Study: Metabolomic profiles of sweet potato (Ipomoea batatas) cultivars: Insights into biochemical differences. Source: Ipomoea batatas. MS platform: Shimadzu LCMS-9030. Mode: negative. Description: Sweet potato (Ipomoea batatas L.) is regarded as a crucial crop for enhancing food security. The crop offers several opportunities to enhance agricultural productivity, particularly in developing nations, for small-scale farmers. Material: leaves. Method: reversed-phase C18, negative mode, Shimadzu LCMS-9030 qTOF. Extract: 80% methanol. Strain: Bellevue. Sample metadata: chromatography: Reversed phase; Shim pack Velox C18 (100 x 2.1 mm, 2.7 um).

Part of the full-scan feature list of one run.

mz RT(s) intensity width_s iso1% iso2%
480.9342 47 1.0e3 10 - -
565.0491 47 1.3e3 15 - -
205.0352 47 2.1e3 15 - -
611.1459 47 1.1e3 14 - -
318.0584 48 1.9e3 16 - -
117.0190 48 9.7e2 7 - -
453.1040 48 1.5e3 8 - -
431.1050 49 3.1e3 10 19 -
426.0230 49 9.5e2 4 - -
513.1149 49 1.6e3 15 - -
337.0447 49 2.1e3 7 - -
147.0295 49 1.5e3 11 - -
347.0198 50 1.4e3 5 - -
441.0771 50 9.9e2 15 - -
310.9687 50 1.1e3 9 - -
360.0714 51 1.4e3 9 - -
359.0623 51 1.3e3 6 - -
421.0405 51 1.6e3 10 - -
405.0645 52 1.1e3 11 - -
461.1521 53 3.3e3 18 - -
370.0868 53 1.1e3 7 - -
289.9369 53 9.4e2 18 - -
133.0503 54 1.6e3 6 - -
501.1476 55 1.3e3 9 - -
309.1191 55 1.9e3 10 23 -
347.0987 56 2.4e3 8 - -
355.1249 56 1.0e3 7 - -
301.0932 56 1.3e3 8 - -
371.0987 57 3.8e3 10 - -
411.0245 58 1.2e3 11 - -
159.0297 59 2.8e3 8 - -
341.0424 60 1.2e3 9 - -
465.1042 60 9.0e2 9 - -
403.0374 62 1.2e3 8 - -
153.0191 62 2.4e3 11 - -
397.0606 63 1.3e3 7 - -
311.0779 63 9.5e2 10 - -
429.0891 63 3.4e3 13 - -
497.1307 63 1.4e3 9 30 -
373.0535 63 9.7e2 4 - -
